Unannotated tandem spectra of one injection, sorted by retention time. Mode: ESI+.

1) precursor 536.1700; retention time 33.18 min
280.9813 <23.5>, 429.0927 <3.5>, 431.0704 <3.9>, 503.0619 <38.4>, 517.5997 <3.1>, 519.0923 <100.0>, 519.7278 <4.0>.

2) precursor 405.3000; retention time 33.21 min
92.9053 <6.1>, 95.0737 <6.7>, 107.0825 <5.3>, 135.1147 <6.5>, 149.0233 <100.0>, 151.9411 <6.5>, 169.9836 <6.7>, 200.7698 <6.0>, 218.9125 <6.0>, 338.7646 <7.0>, 346.7314 <6.6>.

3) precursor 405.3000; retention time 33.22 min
99.0968 <35.1>, 113.1061 <13.4>, 127.0166 <15.5>, 141.0525 <45.6>, 148.9607 <73.9>, 247.1264 <100.0>, 261.1629 <41.8>, 265.0826 <12.3>, 275.1639 <39.1>, 289.1096 <53.7>, 293.2293 <13.0>, 307.2546 <15.3>, 360.2578 <14.3>, 387.3122 <74.5>.

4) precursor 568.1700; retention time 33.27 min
165.0892 <5.8>, 297.1876 <7.2>, 301.1013 <11.0>, 371.1812 <11.6>, 463.3203 <5.8>, 505.4218 <33.5>, 508.2492 <11.3>, 519.2483 <26.5>, 523.2798 <100.0>, 526.2528 <6.0>, 532.3212 <11.8>, 550.5515 <26.9>, 551.5687 <13.6>, 552.3786 <6.6>.

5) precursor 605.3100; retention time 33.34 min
161.0890 <5.4>, 225.0703 <17.6>, 247.2328 <3.4>, 265.2372 <15.9>, 267.1966 <7.8>, 269.0991 <15.6>, 279.0859 <8.3>, 281.2333 <5.3>, 321.2553 <4.3>, 335.1396 <12.2>, 337.1829 <12.0>, 399.1618 <100.0>, 400.0850 <12.6>, 587.5439 <11.2>.

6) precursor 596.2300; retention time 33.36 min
359.0353 <9.6>, 371.0975 <21.0>, 430.1340 <10.9>, 431.0747 <77.2>, 489.2325 <4.5>, 490.2519 <12.2>, 491.1705 <72.9>, 519.1086 <100.0>, 519.9393 <5.9>, 533.3737 <10.4>, 550.7336 <4.3>, 551.4689 <7.8>, 577.7864 <3.8>, 578.4702 <7.3>.

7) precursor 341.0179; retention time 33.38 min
123.0942 <22.6>, 267.0630 <62.6>, 281.2109 <63.6>, 282.1600 <14.6>, 283.1605 <23.3>, 295.3160 <16.7>, 296.2319 <17.5>, 299.2029 <48.6>, 305.2643 <28.2>, 313.2835 <17.2>, 322.2327 <36.5>, 323.2893 <100.0>, 325.1095 <43.5>, 326.0766 <25.1>.

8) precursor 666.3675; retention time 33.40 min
223.0519 <4.2>, 271.2058 <6.8>, 279.1146 <9.2>, 335.1771 <9.7>, 433.1541 <6.2>, 453.1228 <8.6>, 509.1848 <40.6>, 565.2480 <11.9>, 621.3102 <100.0>.

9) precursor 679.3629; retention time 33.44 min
184.0252 <18.8>, 429.3924 <15.4>, 494.5082 <15.8>, 605.5403 <14.5>, 606.4921 <76.5>, 616.5587 <13.5>, 619.7081 <30.4>, 621.2716 <100.0>, 623.5186 <16.1>, 633.6210 <13.2>, 634.5439 <31.8>, 660.6736 <66.1>, 661.5195 <98.7>, 662.5360 <41.6>.

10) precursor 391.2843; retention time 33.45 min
71.0746 <13.5>, 113.0296 <37.1>, 148.9178 <99.0>, 166.9432 <20.1>, 260.9819 <25.8>, 279.0937 <100.0>, 373.2773 <5.4>.

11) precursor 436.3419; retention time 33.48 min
98.9842 <69.5>, 100.1122 <100.0>, 120.1477 <5.4>, 123.0789 <6.1>, 149.0233 <45.5>, 149.1426 <6.0>, 153.0541 <11.0>, 240.8165 <6.0>, 251.0455 <8.6>, 259.7817 <6.3>, 265.7073 <7.7>, 273.2849 <6.0>, 347.9454 <6.4>.

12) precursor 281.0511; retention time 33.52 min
105.0375 <6.4>, 189.1118 <5.9>, 193.1468 <6.7>, 205.1455 <10.8>, 207.1506 <8.9>, 221.1450 <7.7>, 223.0060 <4.8>, 225.0189 <6.7>, 235.0331 <7.6>, 239.2354 <4.6>, 245.2933 <17.8>, 253.1368 <5.6>, 263.2335 <100.0>, 264.3320 <8.6>.

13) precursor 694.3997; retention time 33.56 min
184.0975 <25.0>, 336.3409 <16.7>, 500.5814 <12.6>, 509.4070 <13.9>, 549.3536 <11.3>, 550.5244 <21.3>, 551.5159 <71.8>, 621.3893 <100.0>, 622.4332 <13.7>, 630.4882 <11.3>, 631.3677 <10.6>, 649.6467 <25.8>, 676.5308 <37.4>, 677.9664 <16.4>.

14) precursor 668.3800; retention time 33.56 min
279.1138 <4.0>, 280.1175 <3.9>, 335.1770 <3.1>, 336.1805 <3.5>, 337.1823 <3.2>, 454.1249 <3.5>, 455.1303 <4.1>, 510.1881 <15.6>, 511.1914 <24.5>, 567.2527 <8.6>, 622.3132 <12.0>, 623.3164 <100.0>.

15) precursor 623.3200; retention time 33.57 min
147.1170 <35.8>, 148.1202 <18.7>, 223.0519 <7.4>, 239.0469 <8.0>, 244.9977 <34.1>, 246.0009 <9.1>, 321.0292 <12.5>, 322.0328 <8.8>, 377.0918 <17.8>, 378.0951 <18.5>, 433.1542 <59.7>, 434.1579 <100.0>, 435.1604 <39.2>, 623.3171 <84.9>.

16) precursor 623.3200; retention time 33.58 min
295.1061 <5.1>, 321.0390 <4.9>, 351.1953 <5.0>, 352.1782 <7.7>, 377.1297 <11.6>, 378.1127 <11.7>, 433.2153 <63.9>, 434.1984 <100.0>, 435.1753 <23.8>, 454.1829 <7.5>, 509.2497 <5.0>, 510.2399 <17.4>, 566.3278 <20.4>, 567.3101 <7.5>.

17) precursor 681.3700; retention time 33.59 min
395.4555 <13.2>, 520.1169 <13.6>, 583.4191 <18.1>, 593.3218 <11.0>, 596.3543 <14.6>, 599.6978 <14.6>, 617.5574 <31.2>, 618.3783 <21.7>, 621.5591 <100.0>, 622.3752 <86.5>, 623.5143 <20.6>, 625.4360 <13.4>, 635.6008 <9.6>, 663.4661 <58.6>.

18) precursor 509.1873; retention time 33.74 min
223.1142 <21.6>, 279.1560 <13.3>, 397.1302 <8.3>, 453.1498 <100.0>, 454.0618 <7.4>.

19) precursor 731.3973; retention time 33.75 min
183.9919 <100.0>, 372.0797 <6.6>, 392.3578 <6.3>, 393.3502 <10.0>, 481.3408 <7.6>, 546.3217 <13.4>, 590.4919 <15.1>, 633.5807 <17.1>, 634.2068 <7.9>, 646.3552 <6.4>, 669.7155 <6.0>, 671.3312 <14.5>, 686.4110 <12.5>, 713.5254 <61.3>.

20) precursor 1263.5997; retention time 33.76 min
111.9691 <5.8>, 176.0322 <6.2>, 316.0910 <5.9>, 423.3755 <5.7>, 439.2963 <5.5>, 518.4373 <5.5>, 521.7524 <5.9>, 643.2921 <100.0>, 865.4664 <6.3>, 1157.8872 <10.3>, 1158.0806 <16.7>, 1184.8058 <6.6>, 1217.4609 <5.9>, 1235.9462 <6.0>.

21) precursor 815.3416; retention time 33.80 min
184.0618 <36.1>, 195.0016 <62.1>, 195.9722 <12.2>, 337.2423 <11.7>, 629.6245 <6.4>, 630.6157 <29.3>, 631.6257 <100.0>, 675.5885 <4.3>, 797.6914 <11.3>, 798.6505 <21.1>.

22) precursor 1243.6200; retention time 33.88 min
533.1826 <5.9>, 566.2952 <12.2>, 621.4086 <66.4>, 622.4302 <100.0>, 623.3525 <29.7>, 919.0894 <6.1>, 1036.6432 <6.3>, 1073.7227 <8.9>, 1083.5215 <7.3>, 1139.6346 <8.4>, 1155.8030 <10.9>, 1180.3112 <4.8>, 1185.5286 <8.5>, 1187.6377 <6.4>.

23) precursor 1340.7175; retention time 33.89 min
719.3274 <100.0>, 720.5317 <98.8>, 721.5007 <16.3>, 795.7639 <6.4>, 815.7186 <6.7>, 863.6687 <10.5>, 895.2645 <12.1>, 1149.6211 <8.8>, 1211.1093 <10.3>, 1234.7676 <31.2>, 1255.5714 <25.6>, 1259.1995 <6.2>, 1274.7058 <9.3>, 1280.6147 <8.7>.

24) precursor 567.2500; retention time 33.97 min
215.1428 <21.7>, 216.1460 <17.8>, 223.0518 <25.5>, 224.0547 <24.5>, 271.2060 <15.3>, 272.2091 <24.2>, 273.2119 <26.1>, 279.1143 <14.9>, 280.1181 <20.4>, 378.0945 <17.2>, 379.0971 <18.0>, 455.1281 <27.4>, 511.1906 <60.1>, 567.2533 <100.0>.

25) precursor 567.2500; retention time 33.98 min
271.1773 <3.6>, 272.1830 <5.3>, 273.1504 <4.3>, 280.1490 <3.5>, 335.1455 <5.0>, 336.1554 <6.8>, 337.1550 <11.5>, 455.1187 <5.3>, 510.2570 <28.0>, 511.1920 <100.0>, 511.8329 <4.4>, 522.1215 <11.0>.

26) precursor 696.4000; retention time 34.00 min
415.2464 <7.6>, 511.5080 <42.5>, 553.4992 <17.1>, 598.6191 <9.7>, 615.5402 <14.1>, 621.3471 <100.0>, 622.3668 <21.5>, 623.3730 <25.3>, 633.5197 <17.8>, 637.5916 <7.0>, 638.3310 <11.1>, 651.4421 <24.6>, 678.4836 <40.4>, 679.3643 <11.5>.

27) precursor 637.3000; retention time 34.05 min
393.0865 <6.4>, 525.1796 <25.4>, 581.2426 <100.0>, 637.3051 <39.8>.

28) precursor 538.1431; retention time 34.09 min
280.9961 <8.1>, 282.9591 <10.8>, 475.4010 <3.5>, 492.4620 <5.3>, 493.3540 <10.4>, 505.0361 <39.1>, 520.4421 <20.5>, 521.1298 <100.0>.

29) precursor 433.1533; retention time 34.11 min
215.0600 <7.5>, 222.9645 <6.8>, 244.9120 <10.4>, 279.0385 <19.3>, 320.9641 <32.0>, 322.8432 <4.6>, 335.1578 <3.3>, 377.0454 <100.0>.

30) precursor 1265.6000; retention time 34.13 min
643.3740 <62.2>, 644.3484 <100.0>, 645.3481 <57.1>.

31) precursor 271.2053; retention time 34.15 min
121.1218 <9.8>, 159.0104 <35.6>, 211.0898 <3.7>, 213.1251 <4.5>, 215.0746 <100.0>, 229.1686 <6.8>, 253.1615 <14.1>, 254.0930 <3.6>.

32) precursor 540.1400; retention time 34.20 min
252.1899 <3.5>, 284.2100 <3.4>, 285.1976 <3.1>, 293.2167 <3.7>, 305.3213 <3.4>, 459.4602 <4.9>, 477.3452 <16.7>, 480.2158 <6.5>, 495.3526 <23.4>, 507.0726 <19.8>, 522.2861 <33.4>, 523.1829 <100.0>, 524.0021 <3.4>.

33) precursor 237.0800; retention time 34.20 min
116.9682 <57.1>, 134.9788 <8.6>, 195.0361 <100.0>, 237.0832 <13.9>.

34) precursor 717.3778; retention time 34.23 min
184.0270 <14.5>, 455.3963 <12.6>, 461.2849 <14.7>, 576.6002 <27.6>, 619.6331 <66.5>, 631.5037 <12.1>, 632.1973 <13.2>, 635.4360 <12.1>, 654.3920 <17.4>, 655.7574 <12.8>, 659.4197 <19.3>, 699.0287 <17.4>, 699.6394 <100.0>, 700.5740 <28.0>.

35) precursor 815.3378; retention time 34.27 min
116.9681 <11.0>, 184.0732 <100.0>, 185.0769 <4.8>, 195.0359 <31.1>, 207.9980 <4.8>, 630.5533 <4.4>.

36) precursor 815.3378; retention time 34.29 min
183.9846 <17.4>, 194.9722 <58.4>, 594.3971 <6.4>, 628.6387 <5.4>, 629.5782 <40.5>, 630.5991 <100.0>, 756.6837 <3.1>, 796.6959 <10.3>, 797.6729 <6.1>.

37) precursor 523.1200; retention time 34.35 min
223.0193 <51.7>, 223.9525 <12.2>, 225.0270 <33.8>, 281.0302 <63.5>, 282.0239 <32.5>, 283.0570 <100.0>, 297.0085 <29.1>, 298.1795 <13.8>, 299.0669 <57.0>, 299.9655 <14.1>, 301.0241 <35.3>, 504.4029 <14.3>, 505.2176 <93.5>, 507.1959 <6.6>.

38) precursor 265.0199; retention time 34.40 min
123.1352 <8.3>, 139.0400 <7.1>, 163.2140 <5.0>, 177.1544 <5.3>, 193.1788 <9.7>, 205.0997 <7.7>, 206.1716 <9.6>, 207.1198 <9.6>, 209.2107 <5.6>, 219.1574 <9.6>, 221.0870 <10.6>, 223.0539 <22.1>, 229.1720 <12.6>, 247.1629 <100.0>.

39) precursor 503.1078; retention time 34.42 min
147.0655 <6.4>, 149.0449 <100.0>, 167.0554 <22.1>, 221.0841 <18.3>, 239.0950 <8.1>, 281.0513 <68.3>, 299.0619 <87.7>, 326.9660 <13.3>, 341.0180 <12.3>, 344.9763 <43.2>, 359.0277 <19.0>, 415.0366 <30.8>.

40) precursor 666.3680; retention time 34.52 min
223.0518 <4.2>, 271.2056 <6.7>, 279.1143 <9.3>, 335.1770 <9.5>, 433.1540 <5.7>, 453.1230 <7.9>, 509.1846 <40.3>, 565.2479 <11.9>, 621.3101 <100.0>.

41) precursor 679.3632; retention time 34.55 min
184.0504 <15.6>, 491.1870 <14.6>, 534.7118 <16.0>, 547.1027 <14.4>, 579.7942 <20.7>, 581.4315 <31.8>, 603.1792 <26.8>, 619.1359 <20.5>, 621.3690 <15.2>, 635.5604 <21.9>, 643.2744 <16.1>, 661.0646 <23.4>, 661.6682 <100.0>, 662.5673 <55.7>.

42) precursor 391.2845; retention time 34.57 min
71.1057 <11.9>, 113.0844 <34.0>, 148.9713 <94.3>, 166.9632 <20.9>, 260.9856 <23.9>, 279.1109 <100.0>, 373.3267 <7.6>.

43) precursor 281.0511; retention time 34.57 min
179.0927 <0.7>, 221.1399 <0.6>, 265.0199 <12.8>, 266.9991 <2.7>, 281.0514 <100.0>.

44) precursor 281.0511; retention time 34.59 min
104.9704 <12.5>, 123.0704 <12.0>, 183.1822 <9.4>, 193.1733 <9.1>, 206.0160 <5.9>, 207.1169 <9.7>, 211.1610 <10.3>, 221.0551 <34.9>, 223.1046 <14.1>, 235.1818 <17.5>, 239.0734 <9.1>, 245.2476 <28.3>, 263.2627 <100.0>, 264.1553 <5.8>.

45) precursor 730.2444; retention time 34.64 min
207.0424 <9.0>, 223.0444 <17.5>, 267.0918 <4.5>, 281.0489 <17.4>, 297.0605 <15.6>, 315.1786 <4.7>, 341.0214 <8.4>, 355.0981 <42.8>, 371.1182 <66.2>, 429.0992 <100.0>, 429.7437 <4.9>, 445.1311 <97.2>, 519.1815 <9.9>, 667.1118 <50.1>.

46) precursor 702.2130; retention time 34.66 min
223.0714 <18.4>, 281.1638 <10.1>, 297.1660 <12.2>, 355.0558 <21.3>, 371.0617 <43.9>, 429.1326 <58.3>, 445.0802 <98.8>, 445.8333 <8.0>, 519.1948 <11.9>, 651.1268 <8.9>, 667.0676 <100.0>, 684.0090 <9.7>, 684.8126 <18.1>, 685.5294 <9.2>.

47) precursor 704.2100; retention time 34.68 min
184.0249 <50.1>, 355.0953 <20.8>, 357.1230 <22.5>, 371.0096 <35.8>, 373.1714 <47.8>, 429.1583 <21.6>, 431.1663 <30.4>, 445.0700 <28.1>, 446.1401 <43.1>, 447.1194 <100.0>, 519.3899 <15.6>, 668.5884 <23.6>, 669.2443 <91.7>, 686.7285 <36.5>.

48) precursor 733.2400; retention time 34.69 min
183.9939 <100.0>, 357.0330 <22.4>, 371.1124 <19.0>, 372.0508 <27.4>, 373.0547 <28.2>, 374.0422 <25.7>, 430.0764 <36.3>, 431.0358 <49.6>, 432.0666 <56.6>, 445.1685 <16.6>, 446.0833 <38.0>, 447.1058 <44.3>, 448.0775 <58.1>, 670.1534 <48.2>.

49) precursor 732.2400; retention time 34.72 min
183.9929 <28.7>, 297.0708 <13.5>, 355.0903 <24.3>, 357.1252 <27.2>, 371.0682 <41.9>, 372.0870 <30.0>, 373.0815 <42.6>, 429.0600 <41.2>, 430.1689 <41.1>, 431.0544 <79.2>, 445.0598 <43.9>, 446.1039 <36.5>, 447.0848 <100.0>, 669.2275 <76.5>.

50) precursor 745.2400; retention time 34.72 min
184.0178 <84.2>, 360.3781 <32.7>, 427.2868 <35.3>, 579.1794 <34.3>, 580.0818 <100.0>, 604.5466 <32.5>, 660.3190 <46.2>, 671.4269 <51.5>, 685.3666 <54.9>, 688.5444 <32.6>, 716.4642 <31.5>, 727.5955 <87.0>, 728.3746 <39.3>, 730.0570 <47.8>.

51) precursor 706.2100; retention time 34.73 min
184.0264 <100.0>, 373.1672 <10.2>, 431.1662 <12.7>, 432.1331 <10.5>, 433.1174 <11.6>, 446.1891 <10.2>, 447.2213 <33.4>, 448.1585 <12.8>, 449.1908 <22.2>, 661.6752 <7.8>, 670.1642 <11.9>, 671.2139 <66.7>, 688.4991 <12.4>, 689.2141 <7.9>.

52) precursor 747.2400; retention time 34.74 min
183.9697 <100.0>, 185.0475 <11.9>, 339.3584 <8.7>, 463.2620 <9.6>, 582.1280 <7.6>, 612.3692 <4.8>, 649.5894 <24.8>, 701.5038 <6.4>, 703.3428 <9.6>, 710.7388 <5.9>, 711.5464 <5.4>, 728.7106 <10.5>, 729.5316 <20.2>, 730.6345 <9.7>.

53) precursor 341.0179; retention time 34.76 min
324.9870 <36.4>, 341.0182 <100.0>.

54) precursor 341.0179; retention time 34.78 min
211.1418 <4.5>, 256.3049 <4.6>, 267.1524 <6.8>, 281.3476 <6.6>, 283.1455 <4.1>, 295.2491 <10.6>, 296.3545 <7.5>, 299.2683 <8.1>, 305.2968 <31.0>, 322.3781 <9.9>, 323.3066 <100.0>, 324.0356 <9.8>, 325.0091 <75.3>, 325.9960 <21.1>.

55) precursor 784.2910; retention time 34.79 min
100.1122 <51.7>, 120.9660 <3.9>, 146.9819 <3.7>, 184.0732 <100.0>, 185.0768 <8.7>, 207.9980 <19.4>, 577.5170 <3.8>, 599.5035 <3.4>.

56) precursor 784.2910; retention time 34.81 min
184.0112 <67.0>, 208.0032 <15.9>, 364.3092 <14.9>, 421.3073 <33.2>, 577.6548 <21.8>, 599.6550 <100.0>, 611.1345 <17.8>, 643.6578 <46.4>, 697.6001 <14.4>, 724.4385 <37.0>, 725.6158 <32.4>, 765.5970 <16.7>, 766.6112 <47.1>, 767.6200 <15.9>.

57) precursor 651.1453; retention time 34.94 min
221.1118 <25.5>, 267.1779 <27.2>, 341.3736 <100.0>, 355.0603 <40.5>, 429.0965 <52.4>, 445.2469 <56.8>, 463.3701 <24.8>, 489.1638 <32.6>, 588.1675 <43.9>, 591.4330 <32.9>, 595.3765 <59.5>, 605.4825 <51.6>, 606.6160 <25.6>, 633.5604 <82.9>.

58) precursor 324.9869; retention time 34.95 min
123.0785 <7.4>, 205.0882 <8.4>, 212.1183 <7.5>, 251.0790 <7.2>, 255.2856 <7.2>, 265.0964 <18.1>, 266.9893 <21.0>, 279.2122 <31.7>, 280.0869 <12.2>, 281.1691 <14.0>, 283.0359 <15.6>, 289.3050 <10.4>, 306.2560 <43.3>, 307.1975 <100.0>.

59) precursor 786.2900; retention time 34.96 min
183.9605 <38.7>, 579.5164 <7.2>, 601.4799 <100.0>, 627.5056 <5.0>, 645.6202 <12.0>, 669.0685 <11.6>, 687.5951 <7.6>, 688.6426 <6.8>, 699.5571 <5.5>, 726.4001 <15.1>, 727.5217 <7.3>, 750.5803 <7.0>, 767.8066 <6.8>, 768.6105 <22.5>.

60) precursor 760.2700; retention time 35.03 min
183.9484 <100.0>, 184.8800 <6.7>, 280.9592 <11.4>, 283.0694 <7.7>, 355.0503 <5.9>, 371.0097 <5.5>, 431.1656 <12.5>, 503.1321 <4.9>, 504.0976 <5.0>, 505.1641 <10.3>, 575.4922 <24.9>, 619.4337 <6.3>, 742.6254 <13.1>, 743.4833 <3.9>.

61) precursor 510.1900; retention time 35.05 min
237.0791 <100.0>, 238.0796 <34.6>, 239.0758 <77.8>, 313.0957 <3.4>.

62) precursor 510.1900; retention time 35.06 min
237.0747 <13.3>, 238.0716 <5.0>, 239.0551 <14.2>, 460.3887 <5.6>, 461.1700 <100.0>, 461.8726 <5.2>.

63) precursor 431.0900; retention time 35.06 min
98.9843 <61.2>, 149.0449 <70.2>, 150.0437 <9.2>, 151.0416 <23.7>, 167.0553 <14.7>, 225.0432 <9.0>, 326.9841 <26.6>, 341.0188 <11.1>, 342.0184 <11.3>, 343.0157 <66.8>, 344.9965 <8.0>, 359.0283 <17.1>, 360.0289 <11.6>, 361.0260 <100.0>.

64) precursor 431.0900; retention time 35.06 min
318.8866 <5.2>, 320.9032 <8.4>, 341.0077 <14.9>, 342.0043 <15.8>, 342.9957 <100.0>.

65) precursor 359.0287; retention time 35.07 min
129.9890 <7.3>, 144.8281 <7.3>, 160.0478 <6.3>, 165.0121 <6.6>, 268.9986 <10.8>, 270.9931 <14.0>, 283.9452 <6.7>, 286.9499 <7.0>, 287.0061 <57.4>, 288.0075 <23.5>, 289.0035 <100.0>, 291.7984 <7.5>.

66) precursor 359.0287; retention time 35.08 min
197.1698 <13.4>, 199.2237 <15.7>, 267.2074 <14.2>, 268.9220 <61.3>, 269.9248 <36.5>, 271.0383 <100.0>, 289.0758 <16.9>, 300.0293 <14.8>, 313.1958 <25.6>, 314.1294 <60.2>, 326.9739 <19.8>, 341.0702 <76.5>, 342.1948 <37.8>, 342.9960 <40.7>.

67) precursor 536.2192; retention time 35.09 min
147.0654 <3.8>, 149.0448 <55.6>, 167.0553 <12.3>, 221.0838 <13.1>, 223.0635 <10.3>, 225.0425 <3.8>, 239.0947 <7.0>, 281.0511 <76.0>, 299.0618 <100.0>, 326.9659 <6.1>, 341.0170 <9.6>, 344.9762 <19.9>, 359.0291 <13.3>, 415.0369 <46.5>.

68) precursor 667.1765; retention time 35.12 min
177.0042 <5.8>, 204.0020 <5.4>, 280.8717 <5.8>, 348.1898 <7.5>, 432.4517 <6.3>, 510.1880 <13.4>, 511.1909 <19.0>, 521.3578 <5.6>, 567.2612 <9.6>, 622.3069 <9.2>, 623.3165 <100.0>, 632.2037 <5.5>.

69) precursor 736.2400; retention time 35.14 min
184.0179 <100.0>, 184.9433 <34.4>, 373.1090 <29.9>, 375.0955 <24.5>, 431.0950 <20.9>, 432.1991 <22.8>, 433.1418 <58.9>, 434.1297 <21.6>, 447.0862 <23.4>, 448.0578 <28.2>, 449.0843 <57.5>, 450.1825 <16.9>, 451.0881 <17.9>, 673.1132 <56.6>.

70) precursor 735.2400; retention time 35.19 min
184.0436 <100.0>, 358.1565 <20.5>, 373.1667 <20.8>, 374.1503 <29.7>, 375.1448 <15.3>, 431.0631 <20.4>, 432.0986 <39.8>, 433.1594 <24.7>, 434.1344 <25.5>, 447.1361 <16.7>, 448.1689 <53.0>, 449.1737 <23.5>, 450.1023 <18.6>, 672.2499 <44.8>.

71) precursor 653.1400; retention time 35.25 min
341.2589 <34.7>, 355.0526 <15.3>, 367.2326 <13.7>, 369.0961 <29.5>, 414.9828 <36.4>, 447.2952 <34.7>, 468.3703 <30.6>, 579.3810 <16.9>, 589.5419 <13.2>, 595.5425 <14.3>, 597.3337 <57.0>, 634.8237 <29.6>, 635.5023 <100.0>, 637.0911 <97.8>.

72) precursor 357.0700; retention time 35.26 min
115.0438 <4.1>, 245.1320 <13.5>, 267.0538 <19.8>, 267.9496 <17.4>, 268.9556 <100.0>, 269.9483 <3.5>, 287.1230 <3.8>, 339.2722 <5.6>, 341.1312 <7.8>.

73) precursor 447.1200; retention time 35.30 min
149.0449 <30.0>, 151.0411 <7.0>, 167.0552 <6.0>, 174.9220 <4.1>, 225.0421 <4.6>, 255.9833 <4.2>, 341.0173 <15.6>, 342.0195 <6.6>, 343.0156 <67.5>, 359.0269 <21.6>, 360.0279 <18.4>, 361.0259 <100.0>, 386.8961 <4.6>, 431.0895 <10.0>.

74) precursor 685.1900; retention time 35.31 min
149.0449 <51.3>, 221.0844 <41.4>, 222.0844 <23.5>, 225.0426 <49.3>, 239.0948 <24.9>, 285.0100 <26.0>, 299.0621 <22.0>, 341.0179 <72.8>, 342.0185 <66.0>, 355.0702 <56.3>, 356.0707 <59.0>, 359.0284 <100.0>, 360.0289 <98.2>, 430.0892 <33.0>.

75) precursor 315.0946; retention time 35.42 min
187.1638 <13.9>, 197.0267 <9.8>, 227.2446 <8.3>, 237.2519 <7.6>, 241.1848 <28.5>, 254.2355 <8.6>, 255.2404 <7.1>, 256.0963 <7.4>, 257.1855 <7.8>, 269.2142 <38.1>, 270.2037 <43.4>, 273.3018 <13.3>, 297.2299 <100.0>, 298.2581 <19.8>.

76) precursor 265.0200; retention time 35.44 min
111.1366 <8.4>, 135.1690 <10.6>, 149.0846 <9.0>, 151.1532 <7.5>, 163.1075 <7.4>, 191.1431 <6.6>, 205.1348 <18.3>, 207.1795 <14.2>, 219.1243 <24.7>, 223.1390 <11.0>, 229.1379 <22.6>, 246.1000 <12.3>, 247.1970 <100.0>, 248.1054 <6.7>.

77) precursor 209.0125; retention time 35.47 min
99.1035 <8.4>, 121.1541 <3.8>, 127.0206 <3.3>, 139.0982 <4.2>, 149.0896 <13.7>, 151.0797 <9.5>, 153.0885 <6.8>, 163.0558 <5.3>, 167.0464 <11.8>, 168.0785 <4.8>, 173.1205 <5.0>, 191.1208 <100.0>, 192.9375 <86.1>, 196.0569 <3.5>.

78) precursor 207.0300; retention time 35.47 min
125.0710 <100.0>, 164.9300 <10.0>, 207.0320 <58.0>.

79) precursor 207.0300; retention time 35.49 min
113.0539 <22.6>, 121.0938 <13.5>, 124.9248 <64.1>, 137.1199 <30.3>, 147.0443 <88.2>, 149.0327 <22.7>, 151.1123 <20.5>, 161.0581 <29.9>, 165.0909 <53.9>, 189.1447 <100.0>, 190.0452 <19.5>, 191.0924 <16.6>, 192.9544 <58.2>, 203.9705 <33.4>.

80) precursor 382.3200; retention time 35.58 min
97.1015 <3.7>, 103.0755 <100.0>, 106.9003 <3.1>, 119.0710 <4.4>, 123.0818 <3.0>, 176.8535 <3.8>, 285.9137 <3.4>, 323.3267 <4.3>, 364.3229 <4.8>, 382.3168 <21.2>.

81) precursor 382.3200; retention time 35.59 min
103.0198 <100.0>, 175.0562 <62.2>, 319.1725 <3.9>, 322.1322 <4.2>, 323.1856 <4.9>, 337.2191 <39.3>, 339.1781 <4.0>, 346.2238 <3.1>, 364.3845 <29.5>, 365.2292 <11.4>.

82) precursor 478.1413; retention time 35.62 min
123.1326 <8.1>, 348.1812 <4.6>, 391.4716 <5.3>, 415.3377 <10.3>, 418.1642 <6.6>, 419.0443 <5.6>, 420.2137 <6.4>, 429.0895 <12.3>, 433.2620 <100.0>, 434.3661 <4.9>, 442.5234 <5.9>, 460.2156 <54.7>, 461.1822 <65.9>, 462.2174 <3.8>.

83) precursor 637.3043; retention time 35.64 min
337.0235 <8.0>, 393.0863 <16.9>, 469.1169 <6.1>, 525.1793 <44.4>, 581.2422 <100.0>, 637.3042 <16.4>.

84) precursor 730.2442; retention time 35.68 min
206.9588 <7.0>, 222.9943 <20.2>, 266.9916 <4.0>, 281.0252 <14.4>, 297.0214 <12.3>, 341.0616 <5.0>, 355.0345 <39.7>, 371.0570 <62.8>, 429.0803 <100.0>, 445.0804 <99.7>, 519.1979 <8.9>, 651.1403 <7.5>, 666.5966 <9.5>, 667.2664 <36.9>.

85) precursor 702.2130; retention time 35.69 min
207.0770 <7.2>, 223.0760 <7.6>, 281.1583 <6.9>, 297.0667 <18.0>, 315.1620 <6.5>, 355.1353 <16.8>, 371.0956 <62.9>, 429.0987 <57.9>, 445.1811 <100.0>, 519.2542 <6.8>, 651.1877 <6.1>, 667.0724 <85.2>, 684.8392 <13.6>.

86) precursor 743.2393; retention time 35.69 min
219.1536 <13.2>, 293.2810 <13.9>, 325.1669 <22.9>, 353.2897 <12.7>, 405.4455 <20.1>, 414.2132 <15.4>, 433.3549 <14.1>, 504.1151 <13.6>, 543.1831 <13.3>, 602.6824 <13.4>, 655.8059 <14.1>, 669.5105 <29.4>, 683.4973 <28.0>, 725.8715 <100.0>.

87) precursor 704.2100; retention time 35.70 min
184.0079 <32.1>, 356.9821 <26.0>, 371.1346 <29.0>, 373.1029 <24.8>, 429.0052 <26.5>, 430.0850 <16.6>, 431.1416 <46.2>, 445.1328 <42.8>, 446.1568 <36.5>, 447.2396 <89.3>, 563.5856 <20.5>, 668.0673 <16.7>, 669.2251 <100.0>, 686.6357 <33.8>.

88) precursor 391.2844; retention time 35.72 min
71.0995 <15.0>, 113.0836 <41.3>, 148.9471 <100.0>, 166.9856 <22.9>, 261.0321 <22.2>, 279.0776 <93.5>, 279.7055 <4.0>, 373.3402 <6.6>.

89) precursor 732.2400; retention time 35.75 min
184.0207 <93.4>, 355.1168 <23.5>, 356.1512 <20.3>, 357.0407 <30.2>, 371.1608 <49.7>, 372.1793 <25.5>, 373.0486 <48.0>, 429.1119 <51.8>, 430.1201 <35.2>, 431.1659 <100.0>, 445.1345 <46.0>, 446.0827 <32.8>, 447.1655 <89.9>, 669.2043 <58.5>.

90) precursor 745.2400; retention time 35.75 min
184.0134 <90.9>, 459.9399 <25.3>, 506.4667 <37.1>, 580.0848 <41.7>, 601.3755 <29.2>, 604.4525 <54.1>, 605.7643 <29.2>, 613.4460 <22.9>, 621.5321 <31.5>, 647.5939 <24.7>, 657.5979 <31.8>, 685.4640 <100.0>, 686.5330 <90.3>, 727.5847 <67.4>.

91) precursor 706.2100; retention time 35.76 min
183.9828 <100.0>, 223.0996 <3.7>, 299.2712 <3.2>, 447.1165 <3.0>, 449.1747 <3.2>, 643.5403 <3.1>, 661.4600 <5.1>, 671.1146 <7.0>, 687.5942 <3.1>, 688.6053 <6.0>.

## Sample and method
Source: Mus musculus
MS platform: LTQ Orbitrap Velos
This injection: treatment: mock infection (PBS); method: lipidomics LC-MS/MS positive mode, LTQ Orbitrap Velos; time: 4 days; material: lung
Title: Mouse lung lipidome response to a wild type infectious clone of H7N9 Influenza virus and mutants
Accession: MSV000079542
